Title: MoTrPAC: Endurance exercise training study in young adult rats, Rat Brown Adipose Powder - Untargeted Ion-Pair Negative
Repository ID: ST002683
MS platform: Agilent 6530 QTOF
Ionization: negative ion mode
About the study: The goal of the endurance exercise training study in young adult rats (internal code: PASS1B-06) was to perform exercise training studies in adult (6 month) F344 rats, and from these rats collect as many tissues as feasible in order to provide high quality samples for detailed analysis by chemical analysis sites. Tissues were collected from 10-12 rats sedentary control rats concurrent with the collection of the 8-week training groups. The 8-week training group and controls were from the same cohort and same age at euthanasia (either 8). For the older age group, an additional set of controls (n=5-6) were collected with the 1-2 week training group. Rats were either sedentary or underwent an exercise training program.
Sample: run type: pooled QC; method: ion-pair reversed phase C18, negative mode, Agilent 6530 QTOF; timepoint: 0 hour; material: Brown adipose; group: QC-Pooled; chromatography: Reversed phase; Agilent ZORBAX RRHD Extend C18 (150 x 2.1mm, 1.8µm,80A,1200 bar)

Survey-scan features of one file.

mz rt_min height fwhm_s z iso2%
397.047 4.64 2.2e3 8 - -
404.064 4.65 3.1e3 8 - -
173.962 4.65 2.9e3 9 - -
464.031 4.65 2.3e3 12 - -
349.065 4.65 2.2e3 10 - -
124.008 4.69 7.5e3 13 - -
280.104 4.70 2.0e3 8 - -
586.939 4.72 2.0e3 22 - -
159.941 4.74 2.5e3 37 - -
474.968 4.77 2.9e3 44 - -
394.961 4.80 2.3e3 39 - -
576.940 4.82 2.2e3 28 - -
99.926 4.84 3.6e3 47 - -
308.099 4.85 7.8e3 11 1 -
429.949 4.85 3.8e3 43 - -
421.030 4.85 2.0e3 10 - -
408.024 4.87 3.1e3 10 - -
361.010 4.89 2.3e3 10 - -
353.963 4.90 2.1e3 35 - -
249.978 4.92 5.9e3 47 - -
511.951 4.92 2.6e3 42 - -
383.114 4.94 2.6e3 7 - -
412.934 4.94 2.0e3 45 - -
462.926 4.97 2.1e3 64 - -
529.925 4.99 4.2e3 43 1 -
365.919 5.00 7.1e3 44 - -
657.948 5.02 2.0e3 10 - -
367.915 5.04 3.6e3 46 - -
464.921 5.04 2.1e3 20 - -
966.000 5.05 9.5e3 4 - -
569.103 5.05 9.3e3 11 1 -
955.971 5.05 6.9e3 3 - -
975.206 5.05 6.2e3 6 1 -
1155.978 5.05 5.2e3 4 - -
983.002 5.05 4.5e3 3 - -
347.946 5.05 4.2e3 44 - -
645.090 5.05 3.7e3 10 1 -
1062.022 5.05 3.5e3 3 - -
603.041 5.05 3.0e3 9 - -
660.055 5.05 2.7e3 9 - -
612.114 5.05 2.7e3 9 - -
997.189 5.05 2.5e3 8 1 -
289.883 5.05 2.3e3 62 - -
523.907 5.05 2.0e3 43 - -
627.019 5.07 3.1e3 9 - -
286.060 5.09 9.1e3 8 1 -
447.922 5.09 4.7e3 45 - -
774.168 5.09 4.7e3 7 1 -
410.939 5.09 2.5e3 43 - -
585.072 5.09 2.2e3 10 - -
318.976 5.09 2.0e3 33 - -
234.976 5.10 8.5e3 45 - -
232.976 5.12 2.4e3 44 - -
368.063 5.12 2.3e3 9 - -
373.992 5.12 2.1e3 45 - -
251.975 5.14 3.1e3 44 - -
491.964 5.14 2.2e3 43 - -
526.010 5.15 4.0e3 6 - -
447.062 5.15 3.5e3 9 - -
422.931 5.15 2.9e3 47 - -
525.006 5.17 3.8e3 9 - -
463.023 5.17 2.1e3 11 - -
448.065 5.19 2.7e3 9 - -
504.936 5.19 2.6e3 31 - -
478.995 5.19 2.3e3 9 - -
189.957 5.22 4.1e3 37 - -
118.925 5.22 3.3e3 44 - -
455.994 5.22 2.8e3 47 - -
130.944 5.24 6.2e3 36 - -
299.006 5.25 5.7e3 43 - -
267.935 5.25 4.7e3 61 - -
312.078 5.25 3.1e3 11 - -
340.994 5.25 2.4e3 18 - -
132.924 5.27 3.0e3 20 - -
531.920 5.27 2.1e3 41 - -
434.951 5.27 2.0e3 42 - -
679.193 5.30 3.1e3 7 1 -
449.917 5.30 2.5e3 41 - -
497.982 5.30 2.4e3 18 - -
422.998 5.30 2.0e3 34 - -
432.984 5.32 2.4e3 4 - -
415.062 5.32 2.2e3 6 - -
134.047 5.34 4.6e3 6 - -
422.932 5.34 3.0e3 22 - -
485.030 5.34 2.5e3 13 - -
435.965 5.34 2.4e3 44 - -
605.910 5.34 2.1e3 45 - -
372.098 5.35 3.1e3 10 - -
557.985 5.35 2.2e3 9 - -
428.018 5.35 2.1e3 10 - -
430.013 5.35 2.0e3 9 - -
467.034 5.37 3.7e3 8 - -
544.978 5.37 3.3e3 8 1 -
543.022 5.37 2.6e3 7 - -
687.073 5.39 3.6e3 4 - -
483.032 5.40 7.0e3 4 - -
340.937 5.40 2.7e3 5 - -
250.973 5.40 2.5e3 8 - -
293.048 5.42 9.5e3 5 - -
247.963 5.42 4.5e3 7 - -
399.030 5.42 4.4e3 5 - -
429.960 5.42 3.7e3 4 - -
463.024 5.42 3.1e3 4 - -
195.051 5.42 2.7e3 5 - -
451.035 5.42 2.2e3 6 - -
283.930 5.42 2.0e3 7 - -
326.987 5.44 7.2e3 5 - -
323.979 5.44 7.0e3 6 1 -
293.018 5.44 4.0e3 6 - -
345.961 5.44 3.8e3 7 - -
369.035 5.44 3.6e3 6 - -
328.983 5.44 3.2e3 5 - -
481.996 5.44 3.1e3 4 - -
332.975 5.44 2.4e3 6 - -
335.979 5.47 3.5e3 7 - -
515.057 5.47 3.4e3 5 - -
483.967 5.47 2.6e3 7 - -
461.986 5.49 8.2e3 6 1 -
431.054 5.49 7.9e3 6 1 -
371.006 5.49 4.1e3 7 - -
403.984 5.49 3.3e3 6 - -
433.177 5.49 2.3e3 9 - -
507.044 5.49 2.3e3 4 - -
627.111 5.49 2.1e3 5 - -
1133.121 5.50 8.2e3 5 1 -
355.041 5.50 8.2e3 8 1 -
645.052 5.50 7.7e3 5 - -
859.077 5.50 7.1e3 5 - -
445.992 5.50 7.1e3 7 - -
1139.137 5.50 6.8e3 5 1 14
1148.085 5.50 5.2e3 4 1 -
397.104 5.50 4.2e3 6 - -
603.004 5.50 4.2e3 5 - -
877.049 5.50 3.8e3 4 1 54
1151.092 5.50 3.7e3 5 - -
1170.067 5.50 3.7e3 5 1 -
1155.100 5.50 3.7e3 5 1 -
370.969 5.50 3.4e3 6 - -
896.021 5.50 2.7e3 5 1 -
390.974 5.50 2.7e3 7 - -
621.976 5.50 2.2e3 6 - -
1173.077 5.50 2.2e3 5 1 -
747.048 5.52 6.2e3 5 - -
385.971 5.52 4.6e3 4 1 -
865.092 5.52 4.3e3 6 - -
668.990 5.52 3.9e3 6 - -
493.090 5.52 2.7e3 5 - -
405.978 5.52 2.2e3 9 - -
767.136 5.52 2.1e3 4 - -
401.968 5.52 2.1e3 6 - -
1043.075 5.52 2.0e3 5 - -
473.003 5.54 7.4e3 5 - -
456.058 5.54 6.9e3 4 - -
388.979 5.54 5.1e3 5 - -
431.027 5.54 4.5e3 7 - -
478.040 5.54 4.1e3 5 - -
431.976 5.54 3.1e3 6 - -
752.085 5.54 3.0e3 5 - -
167.997 5.54 2.3e3 5 - -
442.072 5.54 2.1e3 6 - -
258.979 5.55 2.2e3 5 - -
544.146 5.55 2.1e3 7 - -
578.125 5.57 2.4e3 4 - -
841.247 5.57 2.2e3 7 - -
292.992 5.57 2.0e3 18 - -
560.177 5.59 3.0e3 6 - -
558.162 5.59 2.9e3 5 - -
103.920 5.59 2.2e3 19 - -
502.974 5.60 2.8e3 5 - -
409.069 5.60 2.2e3 5 - -
365.920 5.62 5.7e3 17 1 50
304.079 5.62 3.4e3 4 - -
425.030 5.62 3.1e3 9 - -
424.102 5.62 2.6e3 3 - -
504.936 5.62 2.5e3 10 - -
447.925 5.62 2.2e3 15 - -
529.926 5.62 2.0e3 10 - -
316.980 5.62 2.0e3 15 - -
263.994 5.64 2.6e3 17 - -
347.947 5.64 2.5e3 16 - -
232.976 5.64 2.5e3 13 - -
448.113 5.65 4.1e3 6 - -
141.017 5.67 6.5e3 8 - -
118.925 5.67 3.9e3 15 - -
312.095 5.67 2.8e3 7 - -
189.957 5.67 2.8e3 19 - -
299.005 5.67 2.7e3 11 - -
115.921 5.67 2.5e3 6 - -
466.048 5.67 2.3e3 6 - -
349.012 5.67 2.1e3 4 - -
399.028 5.69 9.8e3 6 1 -
533.185 5.69 7.8e3 4 1 -
302.066 5.69 7.0e3 6 - -
475.010 5.69 5.8e3 6 - -
589.106 5.69 5.5e3 4 - -
132.925 5.69 5.4e3 11 - -
343.028 5.69 5.3e3 6 - -
366.014 5.69 4.7e3 6 1 -
464.034 5.69 4.3e3 6 - -
554.985 5.69 4.2e3 6 1 59
521.046 5.69 4.2e3 6 - -
481.956 5.69 3.9e3 6 - -
380.030 5.69 3.8e3 5 - -
374.990 5.69 3.6e3 9 - -
436.937 5.69 3.3e3 6 - -
481.031 5.69 3.2e3 5 - -
397.033 5.69 3.1e3 6 - -
597.032 5.69 2.9e3 6 - -
414.998 5.69 2.5e3 5 - -
639.015 5.69 2.3e3 6 - -
434.995 5.69 2.3e3 6 - -
437.047 5.69 2.3e3 8 - -
117.929 5.69 2.3e3 12 - -
514.966 5.69 2.2e3 9 - -
557.995 5.69 2.2e3 7 - -
563.035 5.69 2.1e3 6 - -
636.986 5.69 2.1e3 5 - -
540.020 5.69 2.0e3 6 - -
607.107 5.70 4.5e3 7 - -
359.013 5.70 4.4e3 5 - -
304.071 5.70 2.7e3 7 - -
615.004 5.70 2.6e3 6 1 -
514.971 5.70 2.0e3 12 - -
173.003 5.72 9.8e3 4 - -
259.007 5.72 8.5e3 4 - -
217.003 5.72 7.7e3 15 - -
553.140 5.72 4.7e3 4 1 -
100.934 5.72 3.2e3 12 - -
211.960 5.72 2.6e3 13 - -
93.046 5.72 2.3e3 5 - -
276.066 5.73 7.0e3 5 - -
536.081 5.73 4.3e3 4 - -
251.975 5.73 3.8e3 16 - -
422.933 5.73 3.7e3 22 - -
375.993 5.73 2.5e3 5 1 -
508.111 5.73 2.1e3 4 - -
358.068 5.73 2.0e3 5 - -
99.926 5.75 3.5e3 19 - -
236.973 5.75 3.0e3 7 - -
234.976 5.77 6.4e3 16 - -
119.036 5.77 3.2e3 6 - -
131.945 5.77 2.4e3 6 - -
541.070 5.77 2.2e3 4 - -
158.940 5.78 8.6e3 7 1 -
453.086 5.78 2.8e3 4 - -
362.292 5.80 2.8e3 5 - -
102.977 5.82 9.5e3 8 - -
308.099 5.82 3.0e3 7 - -
554.149 5.82 2.0e3 5 - -
134.896 5.83 6.9e3 4 - -
448.114 5.83 6.4e3 6 1 -
483.031 5.83 4.0e3 5 - -
340.937 5.83 3.3e3 5 - -
131.931 5.83 2.7e3 8 - -
185.013 5.83 2.3e3 4 - -
136.893 5.83 2.2e3 4 - -
403.045 5.83 2.1e3 7 - -
484.053 5.85 9.5e3 4 - -
272.046 5.85 9.1e3 5 - -
316.034 5.85 6.4e3 5 - -
327.047 5.85 5.8e3 4 - -
332.076 5.85 4.9e3 4 - -
328.035 5.85 4.3e3 6 - -
302.058 5.85 4.0e3 5 - -
282.052 5.85 3.0e3 4 - -
323.016 5.85 2.9e3 7 - -
591.178 5.85 2.4e3 5 - -
955.972 5.85 2.3e3 5 - -
298.024 5.87 9.4e3 5 - -
361.993 5.87 4.4e3 4 - -
124.008 5.87 3.4e3 5 - -
163.025 5.87 3.3e3 5 - -
343.016 5.87 2.1e3 5 - -
173.057 5.87 2.0e3 4 - -
759.726 5.88 3.3e3 9 - -
179.997 5.88 2.5e3 4 - -
618.161 5.88 2.5e3 6 - -
800.002 5.90 3.3e3 9 - -
443.813 5.90 2.7e3 8 1 -
348.844 5.90 2.5e3 8 - -
544.797 5.92 5.7e3 7 - -
639.766 5.92 4.5e3 8 - -
680.044 5.92 2.9e3 7 1 -
382.999 5.92 2.5e3 4 - -
546.794 5.92 2.1e3 8 - -
510.858 5.93 7.0e3 7 - -
285.022 5.93 5.7e3 4 1 -
586.854 5.93 4.1e3 7 - -
608.835 5.93 2.8e3 6 - -
480.974 5.93 2.2e3 5 - -
420.803 5.93 2.1e3 8 - -
860.709 5.95 4.5e3 8 - -
582.067 5.95 4.3e3 9 - -
826.771 5.95 4.3e3 6 - -
642.774 5.95 4.1e3 8 - -
196.950 5.95 2.8e3 6 - -
426.022 5.95 2.7e3 10 - -
940.712 5.95 2.2e3 7 - -
762.732 5.97 7.9e3 9 - -
446.820 5.97 7.2e3 9 - -
198.918 5.97 6.0e3 8 - -
322.826 5.97 4.6e3 8 - -
980.666 5.97 4.2e3 5 - -
448.816 5.97 3.7e3 9 - -
1051.945 5.97 3.5e3 8 - -
1037.931 5.97 3.4e3 10 - -
316.828 5.97 3.4e3 8 - -
336.887 5.97 3.2e3 14 - -
320.825 5.97 3.0e3 8 - -
300.039 5.97 2.6e3 10 - -
862.705 5.97 2.6e3 8 - -
296.895 5.97 2.4e3 7 - -
974.651 5.97 2.2e3 10 - -
428.848 5.98 9.8e3 10 - -
434.864 5.98 9.8e3 8 - -
646.783 5.98 8.1e3 11 1 12
750.775 5.98 6.5e3 8 - -
864.718 5.98 6.2e3 7 - -
848.751 5.98 5.3e3 5 - -
664.755 5.98 5.0e3 9 - -
1017.969 5.98 4.9e3 9 1 -
962.694 5.98 4.1e3 7 - -
764.729 5.98 3.9e3 8 1 -
882.689 5.98 3.7e3 6 - -
956.678 5.98 3.5e3 8 - -
319.826 5.98 3.0e3 8 - -
330.873 5.98 3.0e3 10 - -
766.741 5.98 2.8e3 10 - -
611.145 5.98 2.8e3 28 - -
946.728 5.98 2.5e3 8 - -
666.752 5.98 2.3e3 8 - -
324.828 5.98 2.2e3 8 - -
388.065 6.00 7.1e3 5 - -
314.055 6.00 6.0e3 5 1 -
548.808 6.00 3.6e3 10 - -
237.055 6.00 3.6e3 4 - -
272.088 6.00 2.8e3 5 - -
746.760 6.00 2.0e3 10 - -
290.089 6.02 3.2e3 5 - -
196.895 6.02 3.1e3 8 - -
256.050 6.02 2.5e3 4 - -
575.947 6.02 2.5e3 4 - -
477.970 6.03 3.1e3 7 - -
379.994 6.03 3.0e3 7 - -
456.012 6.05 7.8e3 9 - -
137.892 6.05 6.7e3 14 - -
458.009 6.05 6.5e3 10 - -
457.012 6.05 4.7e3 6 - -
652.799 6.05 4.6e3 9 - -
167.013 6.05 2.0e3 5 - -
132.900 6.07 9.2e3 14 - -
459.008 6.07 3.3e3 9 1 -
270.797 6.07 2.1e3 14 - -
99.926 6.08 3.9e3 12 - -
511.128 6.08 2.5e3 7 - -
403.944 6.10 2.1e3 13 - -
212.024 6.12 5.9e3 5 - -
956.974 6.12 3.9e3 19 - -
553.139 6.13 3.1e3 7 - -
155.866 6.17 2.3e3 15 - -
72.944 6.18 6.9e3 16 - -
436.943 6.18 3.1e3 15 1 73
957.969 6.22 6.4e3 20 1 -
153.869 6.22 3.6e3 15 - -
476.959 6.23 3.4e3 5 - -
758.970 6.25 2.3e3 7 - -
525.072 6.27 4.6e3 5 - -
378.982 6.27 4.0e3 9 - -
779.083 6.27 3.0e3 4 - -
356.999 6.28 6.2e3 8 - -
96.970 6.28 4.7e3 7 - -
316.981 6.28 4.0e3 6 - -
921.022 6.28 3.1e3 7 1 -
660.993 6.28 3.0e3 8 - -
78.960 6.28 2.7e3 6 - -
265.043 6.28 2.1e3 6 - -
639.011 6.30 7.5e3 7 1 -
217.003 6.30 3.7e3 5 - -
387.107 6.30 3.4e3 5 1 -
823.045 6.30 3.3e3 8 1 -
1083.075 6.30 2.2e3 9 1 -
341.025 6.32 5.9e3 4 - -
305.012 6.32 5.2e3 4 1 -
434.014 6.32 4.7e3 5 - -
817.031 6.32 3.0e3 9 - -
59.014 6.32 2.8e3 6 - -
251.927 6.32 2.2e3 10 - -
264.016 6.33 3.3e3 4 - -
1073.004 6.33 3.0e3 7 1 19
326.996 6.33 2.1e3 6 - -
456.068 6.33 2.0e3 6 - -
236.971 6.33 2.0e3 7 - -
1061.092 6.35 5.6e3 9 1 12
694.044 6.35 4.1e3 6 1 19
477.033 6.35 3.9e3 4 - -
647.029 6.35 2.5e3 5 - -
311.038 6.37 2.8e3 6 - -
954.071 6.37 2.2e3 5 - -
1010.027 6.40 9.3e3 9 1 11
307.035 6.40 7.7e3 10 1 -
